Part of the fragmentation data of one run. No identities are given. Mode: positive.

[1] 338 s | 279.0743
241.0372 = 100
260.0527 = 67
250.0409 = 62
249.0448 = 53
279.0703 = 40
277.0721 = 36
217.0132 = 34
229.0857 = 31
249.2180 = 28
242.1308 = 26
275.0790 = 24
195.9137 = 22
252.8545 = 22
277.1530 = 22
266.8904 = 21
218.0284 = 21
259.0332 = 21
194.9957 = 20
236.0279 = 20
265.0681 = 20
214.0144 = 19
166.0602 = 19
181.9669 = 19
102.9725 = 18
207.9880 = 18
213.9258 = 18
259.0609 = 18
272.7531 = 18

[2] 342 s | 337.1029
337.1062 = 100
335.2291 = 15
135.0132 = 14
274.0034 = 11
273.8682 = 10
335.2004 = 10
274.0916 = 10
205.1697 = 10
229.0933 = 10
295.9323 = 10
166.9806 = 9
288.9431 = 9
330.9686 = 8
302.9023 = 8
305.9048 = 8
334.8918 = 8
228.1101 = 8
199.0761 = 7
273.1135 = 7
171.1156 = 7
198.0690 = 7
330.0711 = 7
331.9480 = 7
307.1050 = 7
141.0123 = 6
211.0727 = 6
243.1047 = 6
207.0490 = 6

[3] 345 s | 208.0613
185.0474 = 100
194.0487 = 77
208.0647 = 62
200.0450 = 40
184.9692 = 34
206.0593 = 26
176.0409 = 25
114.9686 = 24
161.0155 = 24
92.8930 = 21
199.1115 = 17
143.0019 = 17
170.0221 = 17
139.9639 = 16
172.0500 = 16
196.0379 = 16
98.9896 = 15
143.9982 = 15
155.0238 = 14
162.0246 = 14
142.9696 = 13
152.0600 = 13
116.0021 = 12
202.8635 = 12
156.0252 = 12
156.0862 = 12
199.0580 = 11
201.0533 = 11

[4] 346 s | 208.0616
185.0445 = 100
208.0631 = 84
194.0497 = 77
162.0101 = 25
197.0556 = 25
184.9695 = 22
171.0817 = 21
183.0761 = 17
199.0742 = 15
182.0720 = 15
176.0403 = 15
199.0550 = 13
200.0447 = 10
190.9298 = 10
178.9086 = 8
109.0206 = 8
139.0535 = 8
152.0114 = 8
170.0201 = 8
185.2247 = 8
142.0745 = 7
176.1927 = 7
132.0320 = 7
156.9712 = 7
167.0112 = 7
202.8241 = 7
125.0531 = 7
134.0311 = 7

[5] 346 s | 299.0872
281.0791 = 100
296.0807 = 92
288.0900 = 60
259.0932 = 54
244.0693 = 48
175.0372 = 46
290.0734 = 44
296.3304 = 42
296.0508 = 39
184.0844 = 30
242.9604 = 29
280.0933 = 29
250.9065 = 29
291.7851 = 28
204.1196 = 27
221.0815 = 26
276.0618 = 26
241.0731 = 25
210.0650 = 24
246.1456 = 24
258.0823 = 24
282.0829 = 24
228.0377 = 23
231.1004 = 23
250.0456 = 23
185.0596 = 21
257.0283 = 21
155.0750 = 20

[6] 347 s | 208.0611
185.0457 = 100
194.0499 = 53
208.0616 = 52
206.0574 = 18
184.9717 = 18
199.0572 = 16
170.0208 = 12
162.0110 = 11
169.0276 = 11
155.0533 = 9
115.0546 = 9
171.0773 = 9
167.0362 = 8
176.0380 = 8
143.9942 = 8
197.0434 = 7
116.9775 = 7
146.0094 = 7
165.1202 = 7
197.2052 = 6
186.9652 = 6
164.0571 = 6
185.1799 = 6
176.0999 = 6
179.0136 = 6
194.0112 = 5
132.0132 = 5
194.0808 = 5

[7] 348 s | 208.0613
194.0511 = 100
185.0455 = 67
208.0601 = 55
176.0412 = 28
170.0195 = 23
184.9681 = 16
199.0488 = 13
197.0537 = 11
200.0424 = 11
198.2476 = 10
84.9562 = 10
202.9801 = 9
182.0318 = 8
179.9106 = 8
130.9871 = 8
198.2138 = 8
206.0561 = 8
180.0764 = 7
94.0703 = 7
128.0627 = 7
141.0349 = 7
176.9745 = 7
171.0528 = 7
185.0802 = 7
199.0176 = 7
125.9858 = 6
132.0351 = 6
188.8390 = 6

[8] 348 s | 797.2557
281.0769 = 100
539.1663 = 36
299.0880 = 31
282.0802 = 17
536.1585 = 15
540.1697 = 9
416.1206 = 9
536.6611 = 8
300.0912 = 6
425.1241 = 4

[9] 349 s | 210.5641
185.0459 = 100
194.0509 = 92
208.0601 = 62
197.0564 = 32
199.0614 = 25
206.0607 = 9
188.0586 = 7
176.0403 = 7
162.0116 = 6
167.0347 = 6
168.0567 = 6
170.0214 = 5
204.9768 = 5
193.1369 = 5
195.1014 = 5
167.0011 = 4
190.7737 = 4
200.0521 = 4

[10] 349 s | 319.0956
305.0836 = 100
281.0743 = 38
296.0764 = 27
259.0966 = 19
219.1741 = 13
290.0672 = 11
266.0294 = 7
299.0849 = 6
296.2549 = 6
229.0387 = 5
296.8289 = 5
261.0413 = 5
241.0841 = 5
307.0855 = 4
317.1002 = 4
306.0966 = 4

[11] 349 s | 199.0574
174.9712 = 100
185.0475 = 71
194.0509 = 52
197.0540 = 39
176.0098 = 34
176.9795 = 17
192.9773 = 16
156.9687 = 11
158.9626 = 9
184.0555 = 9
195.0619 = 9
192.1046 = 9
197.0944 = 9
155.0317 = 7
181.0861 = 7
190.0538 = 7
157.0247 = 6
181.0397 = 6
195.1589 = 6
116.9757 = 6
175.9755 = 6
180.0791 = 6
95.0818 = 6
106.9927 = 6
187.0741 = 6
127.0494 = 5
136.9550 = 5
138.9526 = 5

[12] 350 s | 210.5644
194.0523 = 100
185.0462 = 82
208.0609 = 60
197.0550 = 43
107.0685 = 13
169.0349 = 13
184.0565 = 13
199.0717 = 13
176.2126 = 13
167.0235 = 12
183.0444 = 12
184.9557 = 12
143.1315 = 11
146.0273 = 11
198.0547 = 11
206.9741 = 11
110.9965 = 10
198.0902 = 10
198.0284 = 9
143.9924 = 9
170.0403 = 9
180.0767 = 9
102.9760 = 8
161.0145 = 8
173.0352 = 8
182.0964 = 8
166.9844 = 8
186.9619 = 8

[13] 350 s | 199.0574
194.0540 = 100
185.0457 = 82
174.9727 = 59
177.0425 = 30
197.0558 = 29
156.9610 = 22
184.0565 = 21
115.0538 = 20
192.9809 = 19
181.8726 = 18
183.0392 = 18
175.9934 = 16
156.0270 = 16
185.2188 = 16
176.9773 = 15
158.0059 = 14
193.9890 = 14
176.0141 = 12
86.9900 = 11
120.9543 = 11
184.0040 = 9
115.9543 = 9
125.0003 = 8
172.0547 = 8
128.0012 = 8
157.9911 = 7
170.0702 = 6
175.9689 = 5

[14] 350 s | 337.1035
337.1057 = 100
305.0858 = 20
277.9127 = 16
294.9153 = 15
309.0634 = 11
185.0120 = 10
158.0159 = 10
250.7496 = 10
306.3175 = 10
306.9015 = 10
248.9321 = 9
276.0713 = 9
304.0316 = 9
242.9071 = 8
313.0583 = 8
260.9132 = 8
265.2132 = 8
273.0935 = 8
326.9240 = 7
181.0903 = 7
182.0939 = 7
229.0941 = 7
237.0054 = 7
331.9074 = 6
325.0950 = 6
174.9696 = 6
198.1257 = 6
266.1528 = 6

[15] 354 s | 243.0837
175.0376 = 100
189.0527 = 63
217.0828 = 32
241.0835 = 32
131.0440 = 30
227.0732 = 28
189.0162 = 25
130.0740 = 25
179.9121 = 25
131.9695 = 24
199.0748 = 24
133.0696 = 21
187.0312 = 19
212.0894 = 18
197.0520 = 18
128.0524 = 17
219.9617 = 17
228.0788 = 16
173.9724 = 16
182.0696 = 15
197.0936 = 15
148.0427 = 14
171.0789 = 14
207.1738 = 14
212.9460 = 14
223.0646 = 14
232.0735 = 14
97.9830 = 13

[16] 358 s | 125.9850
84.9588 = 100
111.9947 = 7

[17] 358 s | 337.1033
337.1018 = 100
335.2202 = 15
308.9076 = 15
254.8724 = 10
326.9248 = 9
195.0584 = 8
270.9145 = 7
228.0679 = 7
278.1080 = 7
307.9276 = 7
318.9061 = 7
231.1783 = 6
294.0629 = 6
311.9996 = 6
330.1310 = 6
183.1019 = 6
251.1131 = 6
137.0425 = 6
272.8876 = 6
182.1813 = 5
266.0900 = 5
299.9023 = 5
303.8573 = 5
315.1400 = 5
84.9578 = 4
159.1206 = 4
261.0987 = 4
276.8983 = 4

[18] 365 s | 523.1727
265.0823 = 100
281.0773 = 19
266.0850 = 13
299.0890 = 6
399.1221 = 4

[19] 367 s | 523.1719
265.0827 = 100
281.0789 = 25
296.0784 = 20
261.1031 = 14
259.0947 = 13
521.1511 = 13
287.0719 = 11
278.0761 = 8
260.0994 = 8
333.0658 = 8
416.1243 = 7
299.0880 = 7
262.1159 = 6
507.5012 = 6
401.1158 = 6
521.6522 = 5
266.0833 = 5
261.0404 = 4
205.0481 = 4
283.0872 = 4

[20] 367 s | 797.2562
281.0770 = 100
539.1660 = 31
299.0874 = 31
282.0805 = 15
536.1583 = 9
416.1180 = 8
540.1710 = 8
536.6619 = 6
300.0905 = 5

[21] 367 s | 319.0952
305.0844 = 100
296.0804 = 95
259.0955 = 35
281.0762 = 31
287.0754 = 22
278.0697 = 13
299.0844 = 10
315.0538 = 8
205.0459 = 7
241.0809 = 6
260.0978 = 6
314.0873 = 5
176.0432 = 4
189.0550 = 4
226.0595 = 4

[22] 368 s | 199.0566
176.0421 = 100
185.0441 = 98
174.9715 = 64
194.0508 = 49
167.0388 = 37
188.0538 = 22
192.9851 = 21
156.9616 = 15
176.9824 = 15
195.0518 = 12
197.0522 = 11
168.0857 = 11
149.0254 = 11
199.0561 = 9
176.1713 = 9
106.9921 = 8
180.0347 = 8
130.0329 = 8
158.0312 = 7
175.9690 = 7
180.0669 = 7
142.0498 = 7
156.0541 = 7
162.0433 = 7
133.0411 = 7
185.1569 = 7
185.1947 = 7
185.2329 = 7

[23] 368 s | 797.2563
281.0775 = 100
539.1659 = 41
299.0863 = 22
282.0811 = 14
540.1710 = 13

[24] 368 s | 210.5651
185.0466 = 100
176.0406 = 89
194.0504 = 52
208.0628 = 48
197.0568 = 27
167.0331 = 21
199.0594 = 12
188.0452 = 9
172.1189 = 9
147.0210 = 8
177.0500 = 7
183.1677 = 7
158.0307 = 6
176.1725 = 6
187.0436 = 6
195.0861 = 6
179.0506 = 5
196.0560 = 5
198.0677 = 5
209.0448 = 5
195.0543 = 5
200.8266 = 5
84.9568 = 5
165.0318 = 5
198.0922 = 5
167.0128 = 5
151.1087 = 4
168.0332 = 4

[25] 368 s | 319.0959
296.0799 = 100
305.0876 = 87
281.0793 = 35
259.0944 = 35
272.0668 = 13
299.0849 = 12
317.1099 = 12
217.0439 = 12
241.9363 = 12
287.0745 = 11
260.0923 = 10
189.0533 = 10
278.0712 = 10
232.8622 = 9
287.0316 = 9
258.0532 = 9
310.9835 = 9
315.0588 = 9
195.0117 = 8
213.0874 = 8
305.7851 = 8
177.0505 = 7
243.0620 = 7
257.0466 = 7
285.9135 = 7
298.8854 = 6
167.0361 = 6
183.0112 = 6

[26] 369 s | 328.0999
270.0719 = 100
239.0726 = 37
259.0961 = 34
326.1385 = 33
296.0751 = 32
271.0838 = 24
316.0982 = 18
152.0495 = 18
257.0779 = 18
326.1749 = 17
287.0653 = 16
212.9306 = 16
255.0568 = 16
205.0376 = 15
303.9547 = 15
212.0838 = 13
225.0602 = 13
287.1135 = 13
98.9745 = 12
183.0784 = 12
271.1249 = 12
314.6690 = 12
195.1133 = 12
325.9144 = 12
203.0418 = 12
229.0445 = 12
272.0781 = 12
288.2083 = 12

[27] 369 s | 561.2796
259.0952 = 100
303.1929 = 83
243.1680 = 32
81.0311 = 26
304.1530 = 19
281.0797 = 18
260.1022 = 17
429.8571 = 16
349.1844 = 12
463.8349 = 10
304.1914 = 10
507.4850 = 9
244.1806 = 9
421.3970 = 9
442.8517 = 9
443.1014 = 8
238.0320 = 8
241.9415 = 8
395.4727 = 8
224.0733 = 7
376.1010 = 7
170.0745 = 7
365.0465 = 7
465.3543 = 7
505.8324 = 7
537.6757 = 7
243.1411 = 7
359.8857 = 7

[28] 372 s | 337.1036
337.1046 = 100
335.2205 = 46
312.9279 = 20
258.8920 = 13
294.9142 = 11
217.1632 = 9
84.0586 = 9
291.9061 = 8
316.1353 = 8
321.8818 = 8
157.0993 = 7
290.1017 = 7
179.0677 = 7
85.0625 = 7
233.1511 = 7
265.9796 = 6
287.8907 = 6
313.1006 = 6
295.8535 = 6
308.8770 = 6
258.9622 = 5
278.9008 = 5
300.9091 = 5
317.1301 = 5
207.0971 = 5
335.1604 = 5
228.9295 = 5
175.1108 = 4

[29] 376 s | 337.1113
337.1087 = 100
125.0126 = 36
308.8995 = 18
335.2106 = 14
188.9165 = 9
127.0120 = 9
235.1691 = 9
280.1255 = 9
159.1173 = 8
193.0527 = 8
298.0922 = 8
166.0458 = 7
247.9270 = 7
291.1313 = 7
310.0482 = 7
315.0971 = 7
329.8784 = 7
100.9906 = 7
144.0912 = 7
145.0992 = 7
194.9429 = 7
153.1272 = 7
232.9305 = 7
294.9128 = 7
135.1149 = 6
312.9276 = 6
101.0717 = 6
131.0003 = 6

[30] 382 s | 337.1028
337.1060 = 100
335.2150 = 23
277.9124 = 13
204.9350 = 12
188.0751 = 11
276.8942 = 10
234.1197 = 10
175.0591 = 10
296.1113 = 10
314.9496 = 10
202.1694 = 9
284.9401 = 8
324.8394 = 8
330.9518 = 8
123.0833 = 7
161.1338 = 7
268.9139 = 7
261.0908 = 7
287.0668 = 7
291.9142 = 7
308.9024 = 7
314.6668 = 7
221.0534 = 7
311.9553 = 7
335.2522 = 7
294.9104 = 6
317.9326 = 6
324.8752 = 6

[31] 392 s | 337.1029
337.1074 = 100
335.2213 = 33
294.8770 = 10
312.9127 = 10
302.8965 = 9
320.8743 = 9
294.9114 = 9
235.1345 = 9
217.1610 = 8
223.9963 = 8
272.0053 = 8
333.9000 = 7
190.9707 = 7
260.8839 = 7
268.9186 = 7
260.9073 = 6
268.0681 = 6
332.9537 = 6
335.1804 = 6
312.8695 = 6
195.0138 = 6
313.9207 = 6
215.0346 = 5
214.1440 = 5
224.9395 = 5
278.8795 = 5
326.9186 = 5
259.0912 = 5

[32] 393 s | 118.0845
118.0851 = 100
78.9797 = 10
107.0130 = 10
94.0331 = 5

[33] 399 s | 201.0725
176.9782 = 100
187.0649 = 82
194.9846 = 52
181.9860 = 46
191.0723 = 35
199.0686 = 27
149.0149 = 26
189.7736 = 24
185.0501 = 20
187.1092 = 20
168.9618 = 19
137.9579 = 19
160.0429 = 19
178.0602 = 19
186.0903 = 19
141.0211 = 18
179.9909 = 18
188.9635 = 18
176.9361 = 17
182.0451 = 17
186.0435 = 17
109.0991 = 16
134.9832 = 16
189.8024 = 16
151.0426 = 15
158.0165 = 15
186.8587 = 13
85.0246 = 11

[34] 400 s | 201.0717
178.0579 = 100
187.0604 = 65
201.0717 = 62
158.9678 = 40
174.9819 = 34
176.9705 = 34
198.0661 = 33
192.0651 = 32
190.0583 = 25
140.9648 = 20
186.0866 = 19
195.0045 = 19
156.1016 = 18
180.0479 = 18
150.0321 = 17
150.9543 = 17
189.0555 = 17
152.0952 = 16
195.9933 = 15
168.0165 = 13
194.9870 = 9

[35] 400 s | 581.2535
581.2552 = 100
337.1029 = 15
355.1368 = 7
395.1638 = 4
125.0957 = 3
442.1388 = 3
291.9005 = 2
413.8372 = 2
259.0933 = 2
249.3050 = 2
348.8551 = 2
460.2354 = 2
145.1185 = 2
209.0759 = 2
210.9461 = 2
359.8714 = 2
381.3415 = 2
476.8016 = 2
396.1631 = 2
477.4358 = 2
484.0104 = 2
381.7913 = 2
252.8673 = 2
341.8566 = 2
457.6655 = 2
458.6579 = 2
504.8003 = 2
579.2458 = 2

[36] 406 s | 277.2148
277.2176 = 100
234.9487 = 46
93.0695 = 29
221.1183 = 25
229.9975 = 19
248.0019 = 18
165.0522 = 18
183.9057 = 17
257.0797 = 14
109.0976 = 14
117.9828 = 13
257.9668 = 13
245.0725 = 12
216.9382 = 11
149.0936 = 9
186.1382 = 9
258.9681 = 9
264.0569 = 9
179.0289 = 9
256.0948 = 9
272.1202 = 9
251.0245 = 8
188.9676 = 8
261.9300 = 8
136.1171 = 8
165.1270 = 8
101.0538 = 7
235.0844 = 7

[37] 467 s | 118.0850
118.0857 = 100
99.0112 = 10

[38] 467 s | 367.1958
367.1961 = 100
98.9861 = 46
211.1110 = 17
113.1211 = 12
365.1298 = 12
324.2192 = 10
235.0820 = 9
353.3940 = 9
305.6968 = 8
107.9556 = 8
298.1691 = 8
240.9284 = 8
124.9320 = 7
272.8727 = 7
306.8622 = 7
221.1865 = 6
212.9202 = 6
275.1491 = 6
142.9420 = 6
284.8669 = 6
233.9137 = 5
273.0891 = 5
255.0744 = 5
287.0912 = 5
233.0928 = 5
338.0862 = 4

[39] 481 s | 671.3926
349.1400 = 100
345.2394 = 80
346.2422 = 40
243.1710 = 20
350.1435 = 18
81.0302 = 8
125.0575 = 8
163.1470 = 5
244.1744 = 5
347.2483 = 4

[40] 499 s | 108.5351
87.0038 = 100
98.0136 = 65
82.9975 = 57
100.0017 = 26

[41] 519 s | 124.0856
124.0833 = 100
84.9577 = 30
109.0316 = 9
120.9780 = 7
78.9959 = 6
116.9696 = 5
99.9475 = 4

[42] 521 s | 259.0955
259.0980 = 100
229.0499 = 22
252.9527 = 10
234.9368 = 7
217.0471 = 6
231.0648 = 6
203.0381 = 5
189.0553 = 5
197.0982 = 4
217.0700 = 4
228.0709 = 4
230.0660 = 4
203.0923 = 4
235.9425 = 4
201.9227 = 3
243.9492 = 3
205.0577 = 3
256.9572 = 3
161.0569 = 3
199.0724 = 3
212.7757 = 3
147.0412 = 3
236.9872 = 3
215.1075 = 3
229.0103 = 3
229.0943 = 3
202.0240 = 2
245.0690 = 2

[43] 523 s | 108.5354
87.0032 = 100
95.0107 = 86
96.0061 = 86
98.0129 = 76
99.0149 = 59

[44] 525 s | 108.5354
98.5112 = 100
108.5341 = 19
87.0030 = 15
96.0075 = 9
89.5060 = 8
106.5385 = 4

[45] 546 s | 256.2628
256.2590 = 100
234.9523 = 15
252.9498 = 13
202.0430 = 11
227.0690 = 9
230.9348 = 9
241.9311 = 8
135.0800 = 7
181.0885 = 7
187.0366 = 7
160.9099 = 7
205.0511 = 7
224.9249 = 7
115.0549 = 6
201.0582 = 6
204.9330 = 6
207.9253 = 6
209.9543 = 6
241.0845 = 6
217.0468 = 6
245.9306 = 6
76.9913 = 5
232.9286 = 5
202.1698 = 5
201.9375 = 5
236.9433 = 4
88.9501 = 4
177.0539 = 4

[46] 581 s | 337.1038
337.1037 = 100
312.9037 = 34
308.9083 = 17
252.0755 = 16
327.9158 = 16
330.3792 = 15
221.8580 = 13
218.0882 = 12
328.3922 = 12
307.3351 = 11
97.1039 = 10
174.0047 = 10
300.9493 = 10
171.1148 = 10
248.8685 = 9
315.0642 = 9
203.1263 = 8
297.8925 = 8
330.8399 = 8
287.6880 = 8
294.9082 = 8
163.0014 = 8
310.8917 = 8
334.8738 = 5

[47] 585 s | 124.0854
124.0844 = 100
100.0321 = 6
84.0797 = 4
84.9559 = 3
84.0448 = 3
110.0704 = 2

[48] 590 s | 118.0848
118.0849 = 100
94.9430 = 6

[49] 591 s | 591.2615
591.2593 = 100
487.2416 = 12
531.2410 = 10
461.2326 = 6
474.2437 = 6
175.1456 = 6
533.2207 = 6
472.2225 = 5
488.2444 = 5
489.2391 = 4
351.3416 = 4
530.1613 = 4
504.2465 = 4
415.8459 = 4
464.3293 = 4
589.4178 = 4
548.2693 = 4
430.2123 = 4
462.2028 = 4
459.2128 = 3
460.1873 = 3
532.2386 = 3
546.9893 = 3
582.9766 = 3
441.7669 = 3
589.2324 = 3
445.3323 = 3
460.2166 = 3

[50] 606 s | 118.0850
118.0840 = 100
76.9326 = 4

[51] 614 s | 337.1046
337.1030 = 100
293.3429 = 14
322.8754 = 12
333.3755 = 11
151.0103 = 10
270.8776 = 10
303.8935 = 10
307.0674 = 10
310.8445 = 10
308.8993 = 10
317.0445 = 10
305.1512 = 9
329.9049 = 9
116.9580 = 8
320.8824 = 8
335.3113 = 7
310.9203 = 5

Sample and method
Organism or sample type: Citrus sinensis
Acquired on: maXis 4G
Preparation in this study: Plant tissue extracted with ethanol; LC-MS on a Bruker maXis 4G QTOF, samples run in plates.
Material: Budwood
Genotype: rootstock: Cleopatra Mandarin
Strain: Temple
Hlb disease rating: 3.5
Study: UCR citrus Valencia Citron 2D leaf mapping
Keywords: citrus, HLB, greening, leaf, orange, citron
